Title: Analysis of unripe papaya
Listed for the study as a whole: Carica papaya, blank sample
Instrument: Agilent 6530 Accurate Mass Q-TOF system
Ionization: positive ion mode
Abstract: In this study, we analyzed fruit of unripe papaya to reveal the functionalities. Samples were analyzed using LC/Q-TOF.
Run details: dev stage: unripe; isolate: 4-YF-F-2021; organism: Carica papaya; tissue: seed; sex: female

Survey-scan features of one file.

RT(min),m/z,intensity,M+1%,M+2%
17.87,182.973,1.2e3,-,-
17.88,489.363,1.2e3,32,-
17.88,291.095,2.5e3,-,-
17.91,223.986,1.5e3,-,-
17.91,550.321,1.3e3,-,-
17.91,246.178,1.2e3,-,-
17.91,282.094,1.9e3,-,-
17.95,182.970,1.4e3,-,-
17.99,374.141,1.9e3,24,-
18.00,151.948,1.3e3,-,-
18.01,158.003,1.3e3,-,-
18.02,152.035,1.3e3,-,-
18.08,182.968,1.3e3,-,-
18.08,169.051,1.3e3,-,-
18.10,248.191,1.8e3,-,-
18.11,158.000,1.5e3,-,-
18.11,357.234,1.2e3,-,-
18.12,594.347,1.3e3,-,-
18.12,248.191,1.2e3,-,-
18.14,350.042,1.9e3,-,-
18.14,239.182,1.5e3,-,-
18.14,182.966,1.3e3,-,-
18.15,334.068,2.7e3,-,-
18.16,292.188,2.0e3,-,-
18.16,489.331,1.5e3,49,24
18.17,140.952,1.2e3,-,-
18.18,237.172,2.1e3,31,-
18.18,182.967,1.6e3,-,-
18.20,239.180,1.3e3,-,-
18.21,252.186,1.2e3,-,-
18.23,271.054,1.6e3,-,-
18.24,223.987,1.9e3,-,-
18.25,237.170,1.4e3,-,-
18.25,265.183,2.8e3,-,-
18.25,270.203,2.7e3,-,-
18.25,169.050,1.2e3,-,-
18.26,150.041,1.3e3,-,-
18.26,379.247,1.1e3,-,-
18.32,163.131,1.5e3,-,-
18.34,262.189,1.5e3,-,-
18.35,182.965,1.5e3,-,-
18.37,501.364,2.8e3,40,-
18.39,619.168,2.2e3,-,-
18.40,182.970,1.2e3,-,-
18.41,59.049,1.2e3,-,-
18.42,245.185,3.6e3,27,-
18.42,489.365,1.4e3,-,-
18.43,401.257,1.2e3,-,-
18.45,198.938,1.3e3,-,-
18.47,223.987,2.2e3,-,-
18.48,369.271,1.1e3,-,-
18.49,158.963,2.3e3,-,-
18.49,128.023,1.2e3,-,-
18.51,182.967,1.4e3,-,-
18.52,140.953,1.2e3,-,-
18.53,290.688,1.8e3,-,-
18.59,112.006,1.9e3,-,-
18.60,158.963,2.1e3,-,-
18.60,227.079,1.8e3,-,-
18.62,184.024,1.4e3,-,-
18.63,479.087,1.9e3,46,41
18.64,239.180,1.3e3,-,-
18.65,254.191,3.6e3,40,-
18.66,158.963,2.2e3,-,-
18.67,163.131,1.8e3,-,-
18.68,239.182,1.2e3,-,-
18.71,158.001,1.4e3,-,-
18.72,182.966,1.2e3,-,-
18.76,151.949,1.2e3,-,-
18.78,182.968,1.2e3,-,-
18.78,158.042,1.4e3,-,-
18.80,234.073,1.7e3,-,-
18.82,183.192,1.7e3,-,-
18.83,122.963,1.8e3,-,-
18.84,252.187,1.3e3,-,-
18.84,479.223,1.1e3,-,-
18.87,157.999,1.2e3,-,-
18.89,160.086,1.4e3,-,-
18.91,182.971,1.1e3,-,-
18.93,152.035,1.3e3,-,-
18.93,400.096,3.6e3,28,14
18.93,323.103,3.0e3,21,-
18.94,253.195,1.3e3,-,-
18.95,504.383,1.6e3,-,-
18.97,182.967,1.4e3,-,-
18.99,158.002,1.4e3,-,-
19.00,403.257,1.2e3,29,-
19.01,182.974,1.3e3,-,-
19.04,238.683,1.7e3,-,-
19.07,158.965,2.4e3,-,-
19.09,128.024,1.3e3,-,-
19.11,223.986,1.8e3,-,-
19.12,140.953,1.2e3,-,-
19.15,383.260,1.8e3,-,-
19.15,252.693,1.7e3,-,-
19.16,217.105,1.4e3,-,-
19.16,400.287,1.2e3,-,-
19.17,238.680,1.5e3,-,-
19.17,182.969,1.3e3,-,-
19.20,198.938,1.2e3,-,-
